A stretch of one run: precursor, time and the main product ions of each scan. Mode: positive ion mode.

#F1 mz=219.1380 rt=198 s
81.0702:237 93.0702:175 105.0701:287 119.0856:271 131.0854:306 134.9561:214 145.1010:220 150.9510:197 157.1010:275 159.1166:999 161.0958:257 173.1325:317 201.1271:227 219.1379:557

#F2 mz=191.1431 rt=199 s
93.0702:119 95.0858:141 105.0700:119 107.0857:310 109.1013:132 121.1012:249 123.1168:613 131.0854:205 133.1011:355 135.0803:999 145.1010:134 149.1323:119 173.1322:372 191.1428:706

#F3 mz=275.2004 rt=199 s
67.0548:312 69.0704:272 81.0703:449 91.0545:447 93.0702:389 95.0858:354 105.0701:824 107.0857:395 119.0856:720 131.0854:261 133.1011:999 145.1010:344 147.1166:655 275.2001:829

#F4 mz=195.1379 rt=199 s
67.0548:491 79.0547:256 81.0703:999 90.9481:215 91.0546:302 93.0702:666 95.0859:419 107.0857:362 118.9249:247 133.1011:438 135.1168:599 149.1323:249 159.1168:219 195.1378:250

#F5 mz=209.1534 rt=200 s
71.0497:433 93.0702:449 95.0858:667 107.0857:999 121.1012:757 133.1010:639 135.0802:692 135.1167:501 149.0596:486 149.0958:650 149.1322:476 151.1116:430 173.1322:639 191.1427:979

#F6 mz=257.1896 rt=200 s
67.0548:173 95.0858:169 131.0856:515 143.0855:216 145.1011:999 157.1010:248 159.1167:395 169.1010:181 171.1166:305 173.1325:169 183.1166:215 197.1324:229 239.1793:259 257.1899:512

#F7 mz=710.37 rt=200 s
229.0519:44 245.0469:473 257.0841:62 259.0625:80 266.0577:70 267.0675:999 268.0707:61 271.0624:83 284.0690:55 285.0780:345 295.0617:58 347.1300:465 348.1334:50 365.1407:256

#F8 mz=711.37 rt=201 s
229.0520:62 245.0468:283 257.0830:67 259.0631:51 266.0585:45 267.0674:999 268.0706:129 271.0627:65 285.0781:331 286.0812:45 295.0616:39 347.1301:346 348.1331:74 365.1405:148

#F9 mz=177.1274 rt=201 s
67.0548:102 79.0547:109 81.0704:182 91.0546:104 93.0702:262 107.0858:112 117.0701:113 121.1013:84 131.0855:139 133.1012:262 145.0283:120 149.1324:137 159.1167:344 177.1273:999

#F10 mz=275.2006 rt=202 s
67.0548:237 81.0704:438 91.0546:409 93.0702:319 95.0859:319 105.0702:721 107.0858:348 119.0857:683 121.1013:228 131.0856:239 133.1012:999 145.1012:300 147.1167:586 275.2004:837

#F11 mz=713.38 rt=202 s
174.9899:302 185.0107:477 189.0056:599 199.0263:681 203.0212:532 213.0419:309 267.0678:999 268.0706:680 269.0686:789 285.0784:360 286.0812:266 287.0792:429 347.1308:243 348.1331:289

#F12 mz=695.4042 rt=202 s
229.0747:64 241.1112:21 247.0853:24 251.0948:53 255.0901:45 269.1060:199 287.1168:40 297.1010:39 331.1581:121 349.1685:167 367.1792:999 368.1830:93 385.1903:78

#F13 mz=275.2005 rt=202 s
67.0549:263 69.0705:238 79.0548:237 81.0704:435 91.0547:414 93.0703:379 95.0860:281 105.0703:736 107.0859:353 119.0858:681 133.1013:999 145.1012:270 147.1169:529 275.2006:653

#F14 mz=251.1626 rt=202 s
67.0549:247 79.0549:149 81.0704:347 91.0546:170 93.0704:250 95.0496:511 95.0860:305 105.0703:201 107.0858:258 109.1016:228 119.0858:208 131.0854:166 233.1530:191 251.1620:999

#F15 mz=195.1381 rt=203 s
67.0549:498 79.0548:302 81.0340:247 81.0704:999 91.0546:289 93.0703:593 95.0860:447 107.0859:361 133.1012:418 135.1169:611 149.1325:270 159.1168:233 177.1274:207 195.1381:237

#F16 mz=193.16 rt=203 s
81.0704:86 93.0703:157 95.0859:81 105.0702:96 107.0858:244 119.0857:184 123.0807:95 123.1170:62 133.1013:365 135.1169:999 136.1201:73 137.0961:154 175.1481:413 193.1588:355

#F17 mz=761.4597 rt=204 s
184.0737:9 380.2524:11 493.3360:16 517.2825:10 570.3993:8 606.4199:8 630.3645:9 702.4765:187 703.4792:39 761.4592:999

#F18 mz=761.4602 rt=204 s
114.0915:10 297.0765:14 327.0865:24 351.0874:12 380.2531:14 467.1707:5 493.3369:17 517.2849:15 570.4011:10 606.4210:12 702.4767:223 703.4803:135 704.4861:17 761.4597:999

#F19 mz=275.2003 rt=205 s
67.0548:300 81.0704:401 91.0546:415 93.0702:358 95.0859:352 105.0701:740 107.0858:299 119.0857:784 131.0855:269 133.1012:967 145.1010:299 147.1168:677 159.1168:274 275.2003:999

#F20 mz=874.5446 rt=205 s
63.9609:28 493.3379:13 517.2853:10 630.3678:9 815.5618:168 816.5649:48 874.5443:999

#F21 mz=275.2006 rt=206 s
67.0548:322 79.0548:285 81.0704:521 91.0546:497 93.0703:433 95.0859:408 105.0702:803 107.0858:416 119.0857:853 121.1013:284 133.1012:999 145.1011:303 147.1168:747 275.2005:827

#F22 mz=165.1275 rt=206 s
81.0704:59 93.0704:37 95.0495:749 95.0858:48 105.0701:58 107.0858:125 109.0651:207 115.9643:80 119.0857:68 121.1014:43 123.0806:37 142.9669:53 147.1167:140 165.1274:999

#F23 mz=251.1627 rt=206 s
67.0548:175 81.0704:355 93.0701:232 95.0496:408 95.0858:290 105.0702:186 107.0858:202 109.0651:464 119.0855:203 121.0647:173 123.0804:171 131.0855:172 233.1530:193 251.1618:999

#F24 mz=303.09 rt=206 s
107.0494:601 135.0442:65 163.0389:785 164.0424:36 167.0338:876 168.0373:32 181.0494:121 209.0441:43 229.0858:999 230.0891:84 257.0807:328 285.0752:57 287.0501:121 288.0517:39

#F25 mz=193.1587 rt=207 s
81.0703:94 93.0701:152 95.0858:95 105.0701:117 107.0857:269 119.0855:222 123.0804:94 133.1011:396 135.1167:999 136.1200:63 137.0959:159 147.1165:80 175.1480:436 193.1585:435

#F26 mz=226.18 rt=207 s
55.0549:258 67.0548:285 69.0704:349 81.0703:675 83.0859:700 93.0702:281 95.0858:586 97.0651:260 97.1015:441 107.0857:506 121.1013:470 163.1478:522 180.1744:999 226.1797:305

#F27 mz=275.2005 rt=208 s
81.0703:437 91.0545:439 93.0702:412 95.0858:317 105.0701:786 107.0857:319 119.0856:722 121.1012:263 131.0856:258 133.1011:852 145.1010:353 147.1166:778 159.1166:270 275.2000:999

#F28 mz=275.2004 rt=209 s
67.0548:327 69.0704:271 81.0703:480 91.0546:535 93.0702:421 95.0859:410 105.0701:962 107.0857:364 119.0856:879 121.1012:283 133.1011:999 145.1010:320 147.1167:912 275.2002:843

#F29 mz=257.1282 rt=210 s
95.0859:106 131.0854:159 145.1011:270 157.1009:126 159.1168:143 184.1114:110 185.1320:128 200.0936:114 212.1069:206 228.0885:459 229.0989:345 229.1332:999 242.1045:580 257.1285:382

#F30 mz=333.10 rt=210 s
125.0595:91 137.0596:999 161.0229:291 163.0387:620 167.0337:868 181.0494:270 191.0701:85 209.0441:257 255.0646:124 259.0961:697 287.0906:176 302.0373:72 317.0604:544 318.0623:186

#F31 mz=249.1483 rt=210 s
67.0548:277 79.0547:321 81.0703:372 93.0701:416 95.0494:999 95.0858:302 107.0493:278 107.0857:387 119.0855:347 137.0595:556 145.1009:286 147.0802:401 189.1269:274 249.1470:401

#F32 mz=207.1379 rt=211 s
107.0857:353 109.0649:999 111.0805:834 119.0491:358 119.0855:348 147.0438:338 147.1165:888 149.0958:641 151.0751:639 161.1323:351 165.1271:375 171.1164:341 189.1272:661 207.1375:865

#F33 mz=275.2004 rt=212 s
81.0703:326 91.0546:348 93.0702:267 95.0859:294 105.0701:687 107.0858:288 119.0856:684 131.0854:220 133.1011:822 145.1011:252 147.1166:817 159.1166:218 161.1324:210 275.2002:999

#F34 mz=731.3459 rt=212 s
114.0914:22 347.0952:58 407.2404:83 457.2052:65 471.2189:125 569.2926:852 570.2960:117 619.2578:62 633.2696:104 634.2716:22 731.3445:999

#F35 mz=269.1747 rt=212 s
57.0342:287 67.0548:650 69.0704:342 79.0546:289 81.0703:999 83.0859:289 93.0701:727 95.0858:298 97.0650:250 107.0857:440 121.1012:218 131.0855:194 149.1323:289 159.1164:214

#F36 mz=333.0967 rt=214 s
133.0283:82 137.0596:691 161.0231:75 163.0387:731 165.0545:78 167.0337:999 181.0493:231 209.0442:191 227.0700:95 255.0649:159 259.0961:911 260.0995:78 287.0910:260 315.0862:70

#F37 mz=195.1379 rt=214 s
67.0547:299 79.0546:150 81.0703:590 85.0287:223 91.0545:171 93.0701:463 95.0857:320 107.0856:319 133.1010:297 135.1166:999 149.1322:215 159.1166:172 177.1270:244 195.1375:255

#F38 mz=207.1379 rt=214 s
97.0651:243 107.0859:306 109.0650:999 111.0806:627 119.0857:302 123.0806:250 147.1167:600 149.0960:448 151.0753:421 161.1322:241 165.1273:299 171.1168:253 189.1272:512 207.1376:631

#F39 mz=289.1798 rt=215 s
57.0342:596 67.0548:464 81.0703:450 91.0546:479 93.0702:460 105.0702:528 107.0492:509 119.0856:637 121.0649:427 135.0803:559 147.0802:627 159.0803:845 161.0959:390 289.1791:999

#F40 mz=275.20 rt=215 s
67.0548:304 81.0704:618 91.0546:415 93.0703:365 95.0859:365 105.0702:756 107.0858:367 119.0857:741 121.1013:275 131.0856:307 133.1012:968 145.1011:313 147.1168:597 275.2004:999

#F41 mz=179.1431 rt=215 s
67.0548:252 81.0704:627 91.0546:185 93.0703:416 95.0859:539 105.0701:327 107.0858:533 119.0857:395 133.1012:989 134.9561:221 135.1168:297 161.0961:519 161.1324:792 179.1429:999

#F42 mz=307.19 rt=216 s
55.0550:587 55.9351:530 57.0342:920 67.0549:498 79.0547:608 81.0704:708 93.0703:637 95.0494:476 95.0860:524 97.1015:807 121.0650:999 125.0962:487 165.9709:459 307.1880:672

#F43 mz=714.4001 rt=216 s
229.0524:62 245.0471:405 257.0838:140 266.0581:80 267.0677:999 268.0706:98 271.0629:80 284.0698:47 285.0783:391 347.1275:49 349.1461:484 350.1495:60 367.1566:283 385.1626:45

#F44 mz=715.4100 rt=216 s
227.0368:54 229.0522:72 245.0470:577 246.0503:56 257.0845:104 267.0676:999 268.0708:184 271.0623:59 285.0783:414 286.0818:58 349.1459:469 350.1492:110 367.1565:269 368.1591:63

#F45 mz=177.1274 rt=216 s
67.0548:85 79.0547:97 81.0704:182 91.0546:87 93.0703:252 107.0858:110 117.0700:114 121.1013:87 131.0855:136 133.1012:231 135.1168:87 149.1325:140 159.1168:331 177.1273:999

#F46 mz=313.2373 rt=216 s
55.0549:463 67.0548:999 69.0705:732 79.0548:390 81.0704:776 83.0861:562 93.0703:734 95.0859:770 97.1015:648 107.0859:453 109.1014:902 119.0856:417 121.1012:420 125.0960:572

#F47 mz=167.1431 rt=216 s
55.0550:163 67.0549:270 69.0705:759 71.0498:157 81.0704:443 83.0860:835 93.0703:354 95.0859:143 97.0651:173 107.0858:422 111.0807:281 121.1014:215 149.1325:957 167.1431:999

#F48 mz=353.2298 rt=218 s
68.0784:24 126.1280:23 188.7914:24 195.0977:27 281.2491:26 309.0944:24 335.2081:42 353.2296:999

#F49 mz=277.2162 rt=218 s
67.0548:616 69.0704:360 79.0547:538 81.0703:709 93.0702:999 95.0858:535 107.0857:829 109.1013:369 119.0856:334 121.1012:576 133.1010:379 135.1167:510 149.1325:313 277.2158:659

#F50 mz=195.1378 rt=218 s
67.0548:413 79.0547:300 81.0339:242 81.0703:999 91.0546:328 93.0702:598 95.0858:391 107.0857:315 133.1010:398 135.1167:648 149.1323:214 159.1166:247 177.1271:201 195.1375:245

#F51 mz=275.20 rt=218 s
81.0703:466 91.0546:398 93.0702:398 95.0858:360 105.0701:793 107.0858:386 119.0857:756 121.1012:280 131.0855:322 133.1011:964 145.1011:331 147.1167:720 159.1167:357 275.2001:999

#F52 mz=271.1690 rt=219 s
67.0547:222 79.0546:201 81.0703:229 91.0545:284 93.0702:182 105.0336:273 117.0699:206 129.0698:470 143.0854:457 145.0647:178 145.1009:188 157.1010:286 159.0802:999 271.1688:528

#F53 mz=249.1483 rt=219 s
79.0546:232 93.0703:256 95.0495:265 95.0858:252 107.0856:447 119.0856:263 121.1011:494 123.0440:310 133.1012:228 137.0596:999 151.0752:698 189.0909:407 231.1377:622 249.1479:851

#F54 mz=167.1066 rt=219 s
69.0704:83 81.0703:122 83.0859:70 93.0702:131 95.0858:81 107.0857:185 109.0648:66 121.1012:459 123.1168:68 139.1116:113 149.0959:280 149.1322:97 157.0107:96 167.1064:999

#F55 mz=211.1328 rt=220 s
55.0549:211 67.0548:217 79.0547:218 81.0339:999 81.0702:336 83.0495:427 83.0859:354 91.0546:241 93.0702:206 95.0494:336 105.0701:215 119.0856:258 147.1167:204 193.1220:199

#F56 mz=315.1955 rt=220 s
95.0859:308 119.0855:200 133.1012:178 157.1014:191 171.1166:459 185.1326:294 195.1168:209 197.1320:178 209.1320:332 211.1476:247 251.1790:329 269.1893:205 297.1846:999 315.1944:210

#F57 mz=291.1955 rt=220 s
81.0704:985 93.0703:665 105.0702:573 107.0858:587 109.0651:546 119.0857:907 131.0856:515 135.0805:999 145.1012:644 147.0802:587 149.0961:723 161.0962:573 273.1844:529 291.1951:817

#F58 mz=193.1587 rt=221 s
69.0705:86 81.0704:139 93.0702:528 95.0859:121 105.0702:104 107.0858:467 109.0650:144 119.0857:200 133.1012:230 135.1168:999 136.1202:70 137.0960:96 175.1480:223 193.1587:207

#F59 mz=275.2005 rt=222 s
67.0548:302 81.0703:508 91.0546:509 93.0702:417 95.0859:379 105.0702:824 107.0858:407 119.0857:885 121.1012:280 133.1012:999 145.1011:323 147.1167:718 159.1167:289 275.2003:841

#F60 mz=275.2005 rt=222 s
67.0549:272 81.0704:509 91.0546:483 93.0703:281 95.0859:363 105.0701:779 107.0857:284 119.0857:920 133.1012:976 145.1012:356 147.1168:774 159.1167:306 161.1324:298 275.2005:999

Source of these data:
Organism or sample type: Euphorbiaceae
MS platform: Q-Exactive Plus
Preparation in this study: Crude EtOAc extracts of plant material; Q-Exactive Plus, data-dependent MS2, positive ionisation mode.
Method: Q-Exactive Plus, ddMS2, positive mode
Setting: New Caledonia
Material: plant crude extract
Extract: ethyl acetate
Study: New Caledonian Euphorbiaceae part1
Repository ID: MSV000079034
